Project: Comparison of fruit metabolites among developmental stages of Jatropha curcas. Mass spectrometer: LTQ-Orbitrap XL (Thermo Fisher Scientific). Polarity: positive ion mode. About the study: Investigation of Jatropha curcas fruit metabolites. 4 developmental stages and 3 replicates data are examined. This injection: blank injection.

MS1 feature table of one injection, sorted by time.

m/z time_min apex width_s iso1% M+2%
604.406 51.14 6.5e4 15 30 -
614.484 51.14 5.8e4 22 28 -
371.298 51.14 3.1e4 178 - -
954.840 51.14 2.0e4 150 - -
1131.707 51.14 1.8e4 118 - -
235.194 51.14 1.6e4 15 - -
275.258 51.20 4.0e4 15 - -
1361.263 51.20 1.7e4 91 - -
450.322 51.23 2.2e4 13 - -
405.264 51.26 5.4e4 11 22 -
427.246 51.26 4.1e4 13 30 -
422.290 51.26 4.0e4 13 - -
127.112 51.26 1.9e4 11 - -
1259.141 51.26 1.8e4 120 - -
244.191 51.29 3.5e4 209 - -
428.338 51.29 2.8e4 41 - -
1289.071 51.29 2.8e4 148 - -
329.278 51.29 2.1e4 15 - -
553.431 51.29 1.8e4 18 - -
473.348 51.29 1.7e4 65 - -
808.653 51.32 5.8e4 270 58 -
279.159 51.32 2.2e4 18 - -
407.279 51.32 2.0e4 11 - -
1361.765 51.32 1.7e4 49 - -
235.186 51.35 7.0e4 27 16 -
526.432 51.35 6.8e4 22 26 -
1251.151 51.35 5.7e4 244 - -
570.458 51.35 5.5e4 38 31 -
590.390 51.35 5.2e4 11 37 -
626.580 51.35 3.8e4 115 25 -
609.263 51.35 2.6e4 11 32 -
1048.906 51.35 2.4e4 82 - -
509.405 51.35 2.2e4 22 - -
595.346 51.35 2.0e4 14 - -
642.557 51.35 1.7e4 60 - -
403.287 51.35 1.6e4 126 - -
136.022 51.38 1.9e4 111 - -
727.555 51.38 1.7e4 169 - -
1289.175 51.41 4.6e4 196 57 -
462.327 51.41 1.9e4 126 - -
482.405 51.44 7.0e4 22 24 -
603.535 51.44 3.3e4 209 - -
376.049 51.44 2.5e4 26 - -
1073.837 51.44 2.4e4 107 - -
1106.672 51.44 1.9e4 31 - -
576.374 51.44 1.8e4 11 - -
531.387 51.44 1.6e4 41 - -
746.562 51.47 2.0e4 24 - -
355.303 51.50 3.3e4 150 - -
312.326 51.50 2.9e4 52 - -
465.379 51.53 2.9e4 20 - -
1047.903 51.53 2.7e4 152 - -
1341.102 51.53 2.4e4 127 - -
645.042 51.53 2.1e4 76 - -
1258.139 51.53 1.7e4 137 - -
438.379 51.56 7.5e4 21 23 -
577.519 51.56 5.2e4 292 - -
1250.149 51.56 5.0e4 238 - -
478.389 51.56 4.8e4 23 31 -
545.431 51.56 3.2e4 25 44 -
1288.068 51.56 3.1e4 158 - -
506.421 51.56 2.9e4 20 - -
184.112 51.56 2.8e4 184 - -
451.342 51.56 1.6e4 13 - -
443.334 51.59 4.3e4 21 - -
715.591 51.59 2.1e4 120 - -
235.176 51.62 5.8e4 29 - -
421.353 51.62 4.7e4 22 22 -
378.027 51.62 2.2e4 19 - -
226.180 51.62 1.9e4 220 - -
624.611 51.62 1.8e4 54 - -
483.345 51.62 1.6e4 20 - -
373.325 51.65 6.4e4 261 - -
394.353 51.65 4.9e4 25 31 -
265.253 51.65 4.7e4 25 - -
687.629 51.65 1.8e4 153 - -
254.248 51.65 1.6e4 22 - -
1314.084 51.68 5.6e4 120 - -
402.294 51.68 4.6e4 45 - -
399.308 51.68 3.4e4 23 - -
1362.193 51.68 2.8e4 195 - -
595.346 51.68 2.5e4 11 - -
377.326 51.71 6.3e4 23 27 -
590.390 51.71 4.5e4 12 37 -
656.601 51.71 3.9e4 18 53 -
301.274 51.71 2.6e4 21 - -
397.383 51.74 1.7e4 34 - -
1316.089 51.77 2.4e4 148 - -
1012.884 51.77 1.8e4 86 - -
1338.147 51.83 3.0e4 119 102 70
1340.100 51.83 3.0e4 114 - -
355.282 51.83 2.8e4 23 - -
788.597 51.83 2.6e4 73 - -
253.216 51.86 6.5e4 20 15 -
378.043 51.86 5.0e4 37 - -
1315.087 51.86 4.5e4 161 - -
151.097 51.86 4.1e4 16 - -
701.604 51.86 4.0e4 197 - -
333.300 51.86 3.9e4 20 - -
419.301 51.86 2.8e4 183 - -
882.672 51.89 5.9e4 250 - -
953.847 51.89 5.8e4 99 - -
350.327 51.89 4.2e4 20 - -
701.590 51.89 3.3e4 205 - -
1343.181 51.89 2.5e4 119 76 -
957.693 51.89 2.4e4 217 - -
242.248 51.89 2.3e4 20 - -
755.659 51.89 2.3e4 179 - -
1011.882 51.89 2.1e4 77 - -
645.584 51.89 1.9e4 106 - -
861.614 51.89 1.6e4 89 - -
235.175 51.92 6.9e4 27 - -
378.024 51.92 2.6e4 47 57 -
389.269 51.92 2.1e4 20 - -
593.158 51.95 2.9e4 122 - -
235.171 51.95 2.4e4 76 - -
1326.173 51.95 2.3e4 166 48 -
405.322 51.95 2.0e4 34 - -
535.349 51.98 2.0e4 113 - -
475.309 52.01 2.5e4 222 - -
450.322 52.01 2.2e4 9 - -
427.246 52.01 2.1e4 11 - -
127.112 52.01 2.1e4 9 - -
307.990 52.01 1.9e4 158 - -
791.626 52.01 1.9e4 144 - -
107.070 52.01 1.8e4 21 - -
702.595 52.01 1.7e4 138 - -
372.330 52.04 2.3e4 360 - -
422.290 52.04 1.8e4 12 - -
1252.153 52.07 3.3e4 134 - -
376.028 52.07 2.9e4 50 - -
715.592 52.07 2.0e4 32 - -
668.612 52.07 1.8e4 169 - -
235.175 52.10 7.1e4 28 - -
1324.168 52.10 3.3e4 231 - -
698.612 52.10 2.1e4 121 64 -
1361.192 52.12 5.3e4 167 - -
462.334 52.12 3.9e4 128 - -
309.987 52.12 2.1e4 14 - -
487.361 52.12 2.1e4 25 - -
463.327 52.12 2.0e4 141 - -
1361.264 52.12 1.9e4 37 - -
517.393 52.12 1.8e4 147 - -
441.373 52.12 1.8e4 23 - -
611.169 52.12 1.7e4 115 - -
403.306 52.21 6.4e4 157 22 -
618.422 52.21 3.0e4 18 31 -
604.406 52.24 7.2e4 12 35 -
609.361 52.24 4.0e4 12 32 -
405.264 52.33 2.9e4 20 - -
776.233 52.33 2.7e4 148 - -
402.289 52.33 1.7e4 20 - -
648.611 52.36 3.2e4 27 51 -
787.593 52.39 3.9e4 50 - -
590.390 52.39 3.5e4 14 - -
235.192 52.39 2.9e4 30 - -
635.297 52.39 2.4e4 358 - -
352.321 52.39 2.3e4 20 - -
715.592 52.39 1.8e4 32 - -
148.061 52.39 1.7e4 92 - -
595.346 52.39 1.7e4 12 - -
866.647 52.45 2.3e4 126 - -
1360.189 52.48 4.5e4 177 - -
962.913 52.48 3.4e4 114 72 29
1325.170 52.48 3.3e4 234 - -
629.195 52.48 3.2e4 129 - -
253.216 52.48 2.6e4 20 - -
630.192 52.48 2.3e4 92 - -
851.253 52.48 1.8e4 150 - -
883.674 52.51 3.5e4 268 - -
223.064 52.51 2.4e4 93 - -
1342.179 52.51 2.3e4 182 - -
447.369 52.54 2.2e4 106 - -
626.581 52.63 3.1e4 142 - -
278.212 52.63 2.8e4 13 - -
235.189 52.63 2.6e4 16 - -
376.027 52.63 2.5e4 21 - -
389.269 52.63 2.5e4 13 - -
235.170 52.63 2.3e4 57 - -
376.031 52.66 5.2e4 14 - -
378.024 52.66 2.5e4 59 - -
609.259 52.69 2.3e4 102 - -
378.046 52.81 4.0e4 87 - -
101.071 52.81 3.2e4 125 - -
1222.346 52.81 1.7e4 110 - -
609.360 52.84 3.9e4 12 36 -
848.637 52.84 2.2e4 148 - -
253.253 52.87 5.7e4 19 16 -
427.379 52.90 6.1e4 34 27 -
481.314 52.93 2.2e4 14 - -
476.359 52.93 1.8e4 11 - -
441.321 52.93 1.7e4 12 - -
847.634 52.96 3.5e4 157 - -
667.177 53.01 1.8e4 216 - -
378.027 53.04 2.5e4 19 - -
235.188 53.07 2.5e4 30 - -
865.645 53.10 3.4e4 214 - -
1015.501 53.10 2.0e4 203 - -
716.552 53.10 1.9e4 14 - -
940.481 53.10 1.6e4 203 - -
618.422 53.13 2.1e4 44 - -
672.526 53.22 1.7e4 30 - -
419.316 53.25 1.7e4 77 - -
628.500 53.34 2.2e4 28 31 -
584.474 53.40 2.4e4 29 41 -
501.355 53.40 1.9e4 18 - -
352.321 53.52 6.1e4 27 29 -
282.279 53.52 3.9e4 16 24 -
664.606 53.55 1.9e4 27 44 -
378.024 53.61 2.5e4 36 - -
1088.519 53.61 1.9e4 181 - -
496.421 53.64 3.0e4 21 - -
383.033 53.67 2.0e4 270 - -
235.175 53.70 7.3e4 32 - -
632.437 53.70 3.6e4 13 43 -
637.393 53.70 3.3e4 11 22 -
452.395 53.70 2.5e4 23 - -
446.371 53.70 2.0e4 43 - -
540.447 53.73 2.8e4 27 - -
457.350 53.73 2.4e4 25 - -
235.175 53.79 6.8e4 21 - -
378.042 53.79 6.2e4 106 - -
376.046 53.79 3.0e4 55 - -
609.263 53.79 2.1e4 63 32 -
408.369 53.82 2.3e4 29 - -
413.324 53.85 1.8e4 25 - -
956.633 53.99 2.3e4 27 64 -
632.438 54.08 3.6e4 20 - -
637.393 54.08 2.8e4 16 24 -
850.252 54.08 2.7e4 33 - -
615.499 54.08 2.5e4 18 40 -
1014.500 54.08 2.2e4 165 - -
309.986 54.08 1.8e4 33 - -
728.553 54.11 2.6e4 40 32 -
478.390 54.30 2.0e4 20 43 -
378.027 54.30 2.0e4 7 - -
506.421 54.30 1.8e4 20 - -
267.274 54.30 1.8e4 22 - -
708.513 54.33 5.0e4 50 48 14
680.481 54.33 4.5e4 39 44 -
285.279 54.33 3.9e4 22 16 -
897.629 54.33 3.7e4 46 56 18
993.751 54.33 2.5e4 40 73 -
1038.487 54.33 2.2e4 39 47 82
685.436 54.33 2.2e4 41 - -
1444.405 54.33 1.8e4 17 - -
929.716 54.33 1.6e4 22 60 -
249.258 54.33 1.6e4 20 - -
1271.730 54.33 1.6e4 46 86 -
1132.710 54.36 2.3e4 9 - -
975.740 54.36 2.2e4 48 65 -
235.187 54.39 4.9e4 18 - -
378.024 54.42 2.5e4 19 - -
267.262 54.42 1.7e4 18 - -
376.027 54.45 2.6e4 19 - -
813.492 54.48 2.4e4 22 66 -
235.192 54.48 2.3e4 51 - -
775.537 54.48 1.9e4 20 53 -
595.473 54.48 1.8e4 17 51 -
1197.682 54.54 3.5e4 24 127 -
235.187 54.64 4.1e4 13 - -
376.027 54.76 1.9e4 20 - -
687.615 54.79 1.7e4 33 38 -
235.169 54.82 2.5e4 46 - -
607.265 54.85 5.8e4 811 - -
609.258 54.91 2.5e4 54 - -
235.196 54.91 1.7e4 42 - -
1100.867 55.03 2.5e4 25 59 23
311.995 55.06 4.8e4 505 13 -
641.271 55.06 4.5e4 532 - -
534.937 55.06 2.7e4 29 35 -
235.193 55.06 2.0e4 22 - -
235.175 55.24 6.4e4 13 - -
593.158 55.24 4.2e4 15 39 31
611.169 55.24 2.3e4 16 30 32
223.064 55.24 2.3e4 13 - -
776.233 55.24 2.1e4 25 57 48
371.102 55.24 1.7e4 16 - -
672.526 55.24 1.6e4 16 - -
628.500 55.27 2.1e4 16 - -
378.046 55.33 4.0e4 14 - -
309.004 55.36 2.1e4 436 - -
311.001 55.36 1.8e4 347 - -
1031.712 55.36 1.6e4 97 - -
235.175 55.42 7.1e4 25 - -
378.024 55.42 2.7e4 41 - -
1288.854 55.45 1.6e4 27 - -
584.474 55.48 2.3e4 19 - -
654.576 55.51 4.7e4 110 - -
1324.168 55.51 3.0e4 102 - -
1343.181 55.51 2.3e4 36 - -
651.631 55.54 4.4e4 102 - -
612.290 55.54 3.9e4 468 - -
1099.891 55.54 3.8e4 104 - -
540.447 55.54 3.8e4 14 36 -
772.579 55.54 3.4e4 28 36 -
787.606 55.54 3.2e4 102 22 -
956.691 55.54 3.2e4 102 - -
432.238 55.54 3.0e4 84 - -
235.169 55.54 2.8e4 11 - -
235.191 55.54 2.6e4 56 - -
1316.090 55.54 1.9e4 77 - -
792.443 55.54 1.8e4 99 39 -
235.186 55.57 7.0e4 59 - -
376.027 55.57 2.9e4 59 - -
376.051 55.57 2.8e4 16 - -
501.376 55.57 1.9e4 18 - -
609.308 55.60 1.7e4 52 - -
496.421 55.66 2.3e4 21 - -
307.991 55.66 1.7e4 25 - -
235.175 55.72 7.4e4 38 - -
938.866 55.72 6.3e4 102 - -
376.048 55.72 3.4e4 66 - -
1252.153 55.72 3.0e4 102 - -
678.658 55.72 2.3e4 46 41 -
457.350 55.72 2.2e4 21 - -
452.395 55.72 2.2e4 16 - -
366.373 55.78 2.7e4 55 - -
1132.208 55.78 2.4e4 115 47 -
413.324 55.81 1.9e4 23 - -
235.191 55.84 3.1e4 68 - -
235.170 55.84 2.7e4 39 - -
408.369 55.84 1.7e4 20 37 -
378.024 55.89 2.3e4 59 - -
307.992 55.92 1.7e4 13 - -
378.026 55.96 3.2e4 68 - -
668.627 55.99 2.5e4 104 - -
354.337 55.99 2.3e4 21 - -
727.682 56.02 1.6e4 104 - -
1132.709 56.10 2.1e4 99 - -
667.623 56.13 5.8e4 113 - -
1253.154 56.13 2.0e4 55 - -
307.989 56.13 1.9e4 41 - -
380.042 56.16 3.5e4 494 - -
626.580 56.16 2.8e4 95 - -
906.850 56.29 4.2e4 20 69 22
626.279 56.29 3.1e4 552 - -
1030.710 56.29 2.4e4 108 - -
609.264 56.29 2.1e4 68 - -
309.989 56.29 2.1e4 9 - -
1169.719 56.29 2.0e4 38 - -
608.268 56.29 2.0e4 47 - -
662.561 56.29 2.0e4 40 90 -
1370.384 56.29 1.9e4 104 - -
698.612 56.29 1.7e4 102 - -
1147.329 56.29 1.7e4 50 - -
1100.894 56.29 1.7e4 70 - -
463.378 56.29 1.6e4 22 - -
235.171 56.31 2.9e4 18 - -
445.368 56.31 2.5e4 104 - -
880.834 56.31 2.3e4 18 60 -
1250.148 56.41 5.8e4 102 97 -
235.175 56.44 6.2e4 49 - -
812.921 56.44 1.8e4 72 - -
645.042 56.47 2.4e4 34 - -
644.708 56.59 1.8e4 27 - -
235.175 56.71 6.2e4 13 - -
376.028 56.71 2.5e4 72 - -
376.050 56.71 2.4e4 52 - -
235.192 56.71 2.2e4 49 - -
609.257 56.74 1.9e4 22 - -
1131.707 56.77 2.5e4 11 - -
1104.707 56.77 2.3e4 566 - -
939.870 56.77 1.9e4 100 - -
1107.706 56.77 1.8e4 67 - -
235.194 56.80 1.9e4 27 - -
